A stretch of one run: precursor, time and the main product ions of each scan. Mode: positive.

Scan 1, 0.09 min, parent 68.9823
m_z <- c(41.0023, 41.0392, 42.0341, 55.9335)
intensity <- c(84, 100, 50, 37)

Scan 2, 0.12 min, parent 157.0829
m_z <- c(51.9408, 52.9476, 53.9402, 57.0566, 72.9870, 74.9395, 83.9297, 86.0960, 94.9452, 96.9369, 98.0844, 100.9315, 113.0147, 120.9541)
intensity <- c(89, 43, 47, 43, 60, 39, 48, 32, 16, 100, 17, 29, 14, 46)

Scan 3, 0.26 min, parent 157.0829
m_z <- c(52.9487, 56.9426, 68.9443, 70.9412, 72.9869, 83.9307, 94.9453, 94.9625, 96.9368, 116.9775, 120.9222, 120.9514, 121.0906, 129.0664)
intensity <- c(85, 70, 12, 67, 41, 100, 90, 30, 57, 58, 30, 49, 13, 34)

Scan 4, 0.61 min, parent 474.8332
m_z <- c(90.9769, 135.0003, 202.9848, 214.9128, 224.9273, 270.8760, 270.9809, 287.0580, 292.9366, 293.9379, 338.6507, 338.8068, 339.1768, 391.1384)
intensity <- c(33, 26, 28, 11, 100, 24, 11, 36, 56, 21, 30, 10, 32, 32)

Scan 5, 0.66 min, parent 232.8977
m_z <- c(96.9209, 96.9457, 96.9661)
intensity <- c(100, 11, 3)

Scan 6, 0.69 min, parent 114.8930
m_z <- c(40.9614, 58.9519, 70.0645, 71.0716, 71.1029, 114.8930)
intensity <- c(100, 11, 52, 49, 2, 19)

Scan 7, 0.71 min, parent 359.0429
m_z <- c(132.0009, 138.0522, 160.0335, 191.0390, 199.9903, 204.0231, 214.0045, 226.0061, 255.0312, 257.0485, 269.0483, 301.0373, 315.0539, 359.0441)
intensity <- c(6, 4, 2, 21, 19, 16, 3, 3, 10, 4, 72, 17, 8, 100)

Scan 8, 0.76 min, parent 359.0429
m_z <- c(143.0809, 160.0603, 177.0872, 199.9906, 204.0219, 247.0914, 255.0327, 257.0456, 269.0476, 298.9852, 301.0384, 313.0012, 315.0548, 359.0428)
intensity <- c(7, 8, 9, 17, 12, 14, 7, 6, 76, 13, 20, 6, 13, 100)

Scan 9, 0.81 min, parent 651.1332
m_z <- c(160.0602, 293.0972, 294.0986, 298.9870, 315.0796, 316.0810, 357.0091, 358.0161, 359.0065, 359.0404, 360.0114, 360.0412, 633.1690, 651.1318)
intensity <- c(14, 90, 11, 5, 100, 9, 4, 4, 64, 54, 7, 3, 3, 19)

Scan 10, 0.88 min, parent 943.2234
m_z <- c(293.1002, 315.0793, 359.0447, 631.1275, 651.1330, 652.1360)
intensity <- c(4, 19, 4, 5, 100, 13)

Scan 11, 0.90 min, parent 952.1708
m_z <- c(293.0969, 315.0789, 316.0776, 660.0805, 661.0813, 952.1693)
intensity <- c(4, 100, 5, 71, 16, 5)

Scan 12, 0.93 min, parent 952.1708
m_z <- c(293.0972, 315.0794, 316.0840, 660.0792, 661.0869, 952.1730)
intensity <- c(3, 100, 2, 66, 16, 4)

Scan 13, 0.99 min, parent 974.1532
m_z <- c(315.0799, 316.0757, 333.0449, 682.0600, 683.0649, 974.1435)
intensity <- c(48, 2, 2, 100, 12, 12)

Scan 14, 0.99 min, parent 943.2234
m_z <- c(315.0753, 358.0560, 359.0442, 631.1297, 650.9701, 651.1325, 651.2778, 652.1333, 669.0866)
intensity <- c(9, 2, 4, 6, 2, 100, 2, 14, 2)

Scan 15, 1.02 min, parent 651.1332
m_z <- c(288.1149, 293.0998, 315.0082, 315.0798, 316.0858, 359.0409, 360.0468, 651.1299)
intensity <- c(3, 4, 2, 100, 6, 37, 3, 16)

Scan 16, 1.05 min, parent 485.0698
m_z <- c(207.9880, 220.9971, 236.0231, 237.9996, 251.9766, 252.9821, 264.9871, 280.0078, 281.9885, 296.9816, 324.0009, 324.9957, 367.9903, 424.0497)
intensity <- c(13, 7, 4, 3, 13, 6, 12, 13, 10, 3, 100, 5, 28, 3)

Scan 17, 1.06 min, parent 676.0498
m_z <- c(132.0666, 161.1214, 229.9891, 293.0943, 315.0782, 324.0017, 331.0521, 333.0460, 367.9868, 383.9639, 456.1018, 486.0118, 544.0840, 676.0515)
intensity <- c(7, 6, 8, 19, 7, 7, 100, 10, 26, 25, 8, 12, 6, 48)

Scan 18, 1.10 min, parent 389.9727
m_z <- c(168.0586, 202.9613, 204.9379, 213.9425, 214.0487, 214.8891, 229.1202, 229.9689, 246.9488, 247.9540, 257.9987, 273.9606, 301.9930, 345.9813)
intensity <- c(18, 15, 18, 16, 20, 19, 14, 17, 29, 14, 15, 90, 54, 100)

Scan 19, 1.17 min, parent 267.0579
m_z <- c(69.0347, 98.0201, 155.0790, 157.8883, 165.0567, 166.9923, 187.9640, 204.9717, 209.1230, 219.2050, 223.0225, 231.0343, 250.9664, 267.0591)
intensity <- c(35, 9, 42, 8, 29, 55, 10, 9, 27, 15, 30, 12, 9, 100)

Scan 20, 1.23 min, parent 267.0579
m_z <- c(134.8900, 143.0130, 171.0783, 176.8762, 185.9640, 186.0013, 204.9818, 230.9501)
intensity <- c(20, 16, 30, 20, 100, 5, 5, 67)

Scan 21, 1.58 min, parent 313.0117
m_z <- c(60.0553, 121.1004, 122.9499, 133.0313, 138.9719, 156.0264, 196.9598, 220.9964, 231.0872, 241.9343, 248.9619, 253.9583, 268.9481, 277.0939)
intensity <- c(67, 62, 40, 77, 41, 49, 100, 55, 95, 51, 67, 93, 43, 50)

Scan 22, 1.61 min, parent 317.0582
m_z <- c(134.9967, 182.0435, 213.0424, 226.9470, 228.9582, 229.0248, 230.9344, 243.0522, 252.9417, 254.8811, 257.0439, 271.0518, 299.0431, 317.0567)
intensity <- c(6, 6, 38, 8, 15, 11, 6, 11, 26, 9, 8, 66, 27, 100)

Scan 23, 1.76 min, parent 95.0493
m_z <- c(41.0302, 51.0139, 55.0084, 65.0284, 67.0439, 77.0279)
intensity <- c(6, 21, 3, 3, 4, 100)

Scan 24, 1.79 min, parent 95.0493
m_z <- c(41.0298, 51.0134, 65.0277, 67.0436, 77.0274)
intensity <- c(5, 20, 3, 5, 100)

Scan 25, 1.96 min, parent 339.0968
m_z <- c(69.0689, 140.0676, 194.0631, 195.1503, 201.9615, 206.9397, 212.8295, 218.9899, 222.1107, 226.0132, 233.0437, 281.0270, 296.0240, 313.0737)
intensity <- c(36, 16, 24, 44, 14, 14, 11, 14, 36, 100, 18, 14, 16, 11)

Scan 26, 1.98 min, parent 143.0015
m_z <- c(42.0336, 51.9403, 55.9328, 56.9430, 56.9655, 57.9423, 65.9828, 67.9342, 71.0075, 71.0671, 72.9342, 97.9674, 98.9737, 99.0021)
intensity <- c(19, 11, 17, 31, 100, 26, 15, 12, 29, 33, 22, 21, 35, 60)

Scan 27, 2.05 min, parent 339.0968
m_z <- c(155.0170, 182.0638, 201.0676, 210.0176, 212.8298, 219.9992, 223.9636, 226.0154, 226.9342, 257.0347, 265.1276, 281.0303, 324.3910, 339.0970)
intensity <- c(3, 8, 6, 67, 1, 5, 6, 64, 1, 8, 6, 18, 2, 100)

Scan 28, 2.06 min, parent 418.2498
m_z <- c(86.0967, 174.0670, 223.1386, 225.1538, 269.1441, 271.1333, 286.1643, 287.1562, 305.1647, 321.1063, 338.2356, 372.2409, 400.1967, 418.2483)
intensity <- c(50, 10, 8, 33, 4, 5, 4, 100, 13, 6, 6, 10, 4, 17)

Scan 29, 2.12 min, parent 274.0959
m_z <- c(58.9932, 110.0618, 112.9915, 120.0779, 124.0420, 130.0533, 158.0910, 170.0492, 185.0816, 188.0634, 223.8978, 226.0721, 226.9254, 244.0878)
intensity <- c(33, 49, 63, 48, 42, 39, 54, 100, 45, 35, 58, 46, 49, 49)

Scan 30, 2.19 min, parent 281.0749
m_z <- c(42.0350, 92.0477, 93.9750, 100.0480, 110.9859, 128.0716, 136.9527, 148.0285, 148.9389, 175.8795, 186.8981, 198.9323, 224.8048, 237.9832)
intensity <- c(56, 100, 70, 53, 47, 49, 39, 45, 60, 29, 60, 22, 67, 23)

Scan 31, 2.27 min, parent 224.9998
m_z <- c(58.9979, 111.0444, 120.9530, 125.9165, 138.9630, 144.9876, 146.9691, 166.9841, 167.0091, 183.8499, 188.9802, 206.9906, 208.8275, 209.9823)
intensity <- c(22, 12, 40, 28, 46, 13, 12, 17, 13, 12, 100, 44, 14, 17)

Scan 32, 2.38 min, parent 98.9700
m_z <- c(53.9383, 54.9481, 55.0535, 55.9338, 56.9416, 57.9429, 68.9614, 70.9423, 71.9287, 80.9738, 81.9599, 82.0637, 83.9461)
intensity <- c(18, 13, 6, 3, 11, 5, 4, 39, 16, 100, 19, 12, 2)

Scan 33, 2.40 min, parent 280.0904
m_z <- c(57.9343, 75.0303, 102.0574, 164.8256, 175.1184, 187.9507, 193.8337, 206.0445, 208.9003, 217.0348, 218.9639, 221.0090, 228.0372, 237.8381)
intensity <- c(31, 66, 42, 58, 100, 52, 32, 46, 62, 73, 38, 47, 60, 31)

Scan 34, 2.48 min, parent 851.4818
m_z <- c(530.0911, 560.0598, 595.3102, 637.3353, 689.8563, 690.8942, 691.1286, 724.5933, 743.5164, 796.9744, 814.7608, 815.3408, 815.9197, 851.4852)
intensity <- c(5, 10, 5, 17, 8, 3, 5, 13, 8, 3, 13, 8, 4, 100)

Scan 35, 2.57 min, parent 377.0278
m_z <- c(55.9343, 169.9680, 171.9818, 175.0499, 175.1125, 212.0220, 215.9748, 247.9471, 250.9775, 253.9279, 300.1724, 311.0365, 331.0351, 331.1984)
intensity <- c(100, 35, 47, 36, 29, 28, 41, 85, 28, 70, 72, 31, 77, 96)

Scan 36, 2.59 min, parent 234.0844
m_z <- c(69.0320, 112.0399, 130.8701, 148.0579, 152.8950, 155.0344, 170.0164, 170.8619, 175.9871, 176.0356, 203.8042)
intensity <- c(7, 32, 23, 35, 44, 26, 21, 41, 100, 4, 11)

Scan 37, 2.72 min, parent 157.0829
m_z <- c(50.9530, 51.9412, 52.9458, 56.0477, 67.9346, 71.9296, 84.9362, 84.9573, 85.9452, 86.0164, 96.9385, 97.9333, 112.0869, 116.9747)
intensity <- c(33, 100, 28, 26, 27, 41, 35, 18, 52, 37, 58, 28, 30, 30)

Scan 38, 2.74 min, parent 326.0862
m_z <- c(98.9860, 139.0984, 147.0459, 150.0537, 154.0436, 156.8863, 162.8299, 182.0856, 194.9890, 222.9543, 240.0910, 240.9549, 251.0660, 298.8505)
intensity <- c(66, 50, 28, 100, 32, 14, 25, 23, 51, 15, 13, 25, 19, 23)

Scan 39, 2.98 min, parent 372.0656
m_z <- c(152.0270, 152.0673, 162.0527, 165.0001, 170.1318, 196.0352, 239.2125, 241.0592, 253.9614, 254.9562, 283.0004, 347.1524, 354.1348, 372.0653)
intensity <- c(25, 35, 28, 33, 39, 100, 33, 23, 27, 41, 20, 26, 26, 66)

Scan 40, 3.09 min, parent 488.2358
m_z <- c(129.1030, 210.0491, 244.1285, 323.0367, 323.9828, 350.1128, 355.1615, 389.9648, 391.1782, 401.3929, 430.0942, 435.0571, 461.0240, 488.2321)
intensity <- c(100, 21, 46, 50, 29, 26, 25, 32, 32, 47, 21, 24, 19, 90)

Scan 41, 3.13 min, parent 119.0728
m_z <- c(42.0318, 44.0469, 51.0199, 59.0652, 60.0737, 62.9794, 73.9245, 77.0355, 90.8993, 91.0504, 92.0576, 93.0653, 103.0504, 104.0447)
intensity <- c(7, 6, 10, 5, 6, 43, 5, 54, 17, 100, 12, 10, 75, 23)

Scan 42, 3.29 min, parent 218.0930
m_z <- c(58.0662, 67.9349, 84.0772, 85.0270, 91.0527, 103.0925, 104.0461, 132.0105, 144.0981, 159.0635, 169.8618, 172.9091, 173.0478, 176.9677)
intensity <- c(41, 33, 9, 23, 22, 76, 47, 71, 10, 84, 21, 55, 54, 100)

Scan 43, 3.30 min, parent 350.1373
m_z <- c(58.0661, 104.0535, 110.0706, 113.1026, 126.0794, 167.0850, 177.1008, 181.0261, 203.9985, 288.1319, 309.9867, 316.1578, 322.8065, 341.7115)
intensity <- c(55, 69, 100, 34, 48, 57, 45, 36, 43, 51, 52, 35, 46, 44)

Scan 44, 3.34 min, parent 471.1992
m_z <- c(129.1031, 157.0942, 244.1287, 250.1199, 254.9505, 268.1275, 295.9740, 317.1191, 339.9663, 364.0141, 374.0756, 374.8496, 412.8037, 439.8037)
intensity <- c(100, 93, 77, 26, 55, 31, 41, 70, 31, 77, 54, 28, 71, 39)

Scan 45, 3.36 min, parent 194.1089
m_z <- c(58.0663, 70.0624, 95.0619, 104.9573, 107.0482, 122.9678, 134.8930, 135.0443, 135.0924, 149.0410, 152.8994, 176.9088, 180.9088)
intensity <- c(2, 4, 5, 8, 26, 12, 13, 100, 3, 3, 8, 4, 6)

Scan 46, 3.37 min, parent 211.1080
m_z <- c(72.0803, 81.9939, 83.9273, 95.0470, 102.9426, 134.8999, 136.8997, 137.9669, 138.9650, 151.0900, 154.9071, 162.9852, 174.9490, 182.0860)
intensity <- c(86, 65, 36, 67, 27, 38, 100, 70, 53, 64, 75, 62, 45, 41)

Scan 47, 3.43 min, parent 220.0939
m_z <- c(43.0191, 59.0677, 67.9411, 80.9607, 81.0412, 86.0306, 122.0249, 132.0114, 134.0942, 146.9735, 156.1412, 160.1132, 178.9103, 202.0468)
intensity <- c(84, 79, 25, 100, 32, 94, 21, 19, 68, 87, 17, 35, 65, 57)

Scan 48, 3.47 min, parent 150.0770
m_z <- c(53.0366, 56.0471, 56.9664, 65.0381, 66.0420, 80.0606, 82.9555, 93.0343, 108.0394, 120.0122, 121.0763, 122.0591, 133.0278, 150.0793)
intensity <- c(25, 67, 6, 52, 10, 24, 22, 40, 7, 67, 59, 100, 16, 62)

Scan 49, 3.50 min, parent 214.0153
m_z <- c(67.0532, 69.0686, 72.9351, 84.9600, 85.9377, 113.9625, 134.0598, 136.9694, 154.0818, 171.0053, 182.8485, 184.8571, 196.0909, 196.9797)
intensity <- c(100, 93, 77, 90, 14, 26, 17, 35, 55, 28, 29, 34, 47, 54)

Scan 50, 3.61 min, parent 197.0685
m_z <- c(79.0560, 110.0696, 111.0192, 119.0249, 125.9612, 129.0154, 131.0527, 133.0114, 142.0606, 148.9652, 151.0431, 166.1526, 169.0702, 179.1272)
intensity <- c(48, 80, 17, 66, 43, 27, 44, 25, 39, 48, 34, 34, 100, 14)

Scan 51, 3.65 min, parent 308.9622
m_z <- c(70.0643, 159.9831, 175.9783, 178.9330, 186.0616, 186.1642, 187.9798, 201.0041, 203.9733, 213.0840, 217.0050, 218.8986, 229.0023, 290.9227)
intensity <- c(6, 6, 100, 8, 7, 6, 15, 7, 7, 7, 18, 5, 8, 6)

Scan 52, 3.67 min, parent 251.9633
m_z <- c(56.9663, 65.9650, 81.9597, 98.9813, 116.9968, 138.0187, 144.0106, 160.0065, 172.0073, 178.9026, 187.9987, 210.9042, 215.9462, 222.9665)
intensity <- c(15, 13, 29, 6, 10, 6, 100, 56, 74, 8, 25, 32, 16, 13)

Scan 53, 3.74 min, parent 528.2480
m_z <- c(70.0649, 129.1008, 231.0986, 244.1278, 257.9803, 258.9847, 278.1581, 327.0749, 349.0499, 430.9659, 441.2213, 460.8534, 464.5331, 528.2485)
intensity <- c(28, 11, 11, 13, 12, 9, 31, 14, 46, 10, 13, 16, 9, 100)

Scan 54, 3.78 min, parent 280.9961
m_z <- c(64.9775, 112.0213, 112.9520, 131.0014, 133.0714, 170.9753, 201.0141, 201.0747, 201.1237, 212.9162, 222.0891, 230.8050, 234.9892, 236.1205)
intensity <- c(38, 70, 49, 77, 61, 28, 51, 48, 44, 50, 59, 41, 100, 23)

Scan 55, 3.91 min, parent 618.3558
m_z <- c(86.0958, 247.1264, 313.1507, 333.1458, 349.1690, 389.9958, 429.4440, 437.7057, 471.4607, 494.0744, 565.1578, 571.9918, 574.9637, 618.3571)
intensity <- c(24, 14, 31, 31, 11, 8, 6, 17, 9, 3, 11, 14, 19, 100)

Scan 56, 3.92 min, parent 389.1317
m_z <- c(76.0218, 81.0351, 129.0999, 185.1244, 205.9893, 207.0942, 225.0354, 251.9921, 269.1003, 283.1475, 300.9804, 309.1252, 324.7900, 389.1335)
intensity <- c(30, 50, 32, 31, 20, 32, 35, 25, 20, 31, 29, 28, 23, 100)

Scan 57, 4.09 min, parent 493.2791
m_z <- c(60.0813, 141.0655, 220.1151, 252.0588, 326.0112, 333.1537, 361.1450, 379.1553, 404.1964, 405.2003, 413.1028, 432.1671, 459.1503, 476.1733)
intensity <- c(26, 26, 15, 15, 16, 15, 17, 53, 49, 15, 17, 23, 15, 100)

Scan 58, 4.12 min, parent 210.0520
m_z <- c(51.9380, 109.9670, 116.0732, 122.9704, 125.0165, 136.9708, 137.9588, 145.9078, 146.9175, 164.1008, 165.0559, 166.0299, 173.9835, 181.9180)
intensity <- c(18, 16, 47, 33, 22, 19, 15, 65, 51, 15, 14, 100, 12, 47)

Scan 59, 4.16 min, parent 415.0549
m_z <- c(84.0812, 148.0021, 188.9994, 267.9757, 281.0490, 281.0673, 287.0091, 290.0361, 317.9271, 320.0990, 324.9939, 326.7886, 352.0396, 368.9879)
intensity <- c(100, 22, 41, 47, 72, 66, 25, 50, 38, 80, 34, 28, 47, 31)

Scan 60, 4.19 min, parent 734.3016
m_z <- c(129.1013, 321.9223, 585.2462, 656.7219, 670.3586, 693.9153, 700.7737, 719.0370, 734.3077)
intensity <- c(19, 4, 18, 13, 2, 41, 13, 9, 100)

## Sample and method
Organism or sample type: Homo sapiens
Acquired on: 6545 Q-TOF LC/MS
Study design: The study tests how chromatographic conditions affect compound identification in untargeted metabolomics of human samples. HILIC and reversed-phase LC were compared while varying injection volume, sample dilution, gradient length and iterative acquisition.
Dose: 5 uL injection
Method: reversed-phase LC
Project: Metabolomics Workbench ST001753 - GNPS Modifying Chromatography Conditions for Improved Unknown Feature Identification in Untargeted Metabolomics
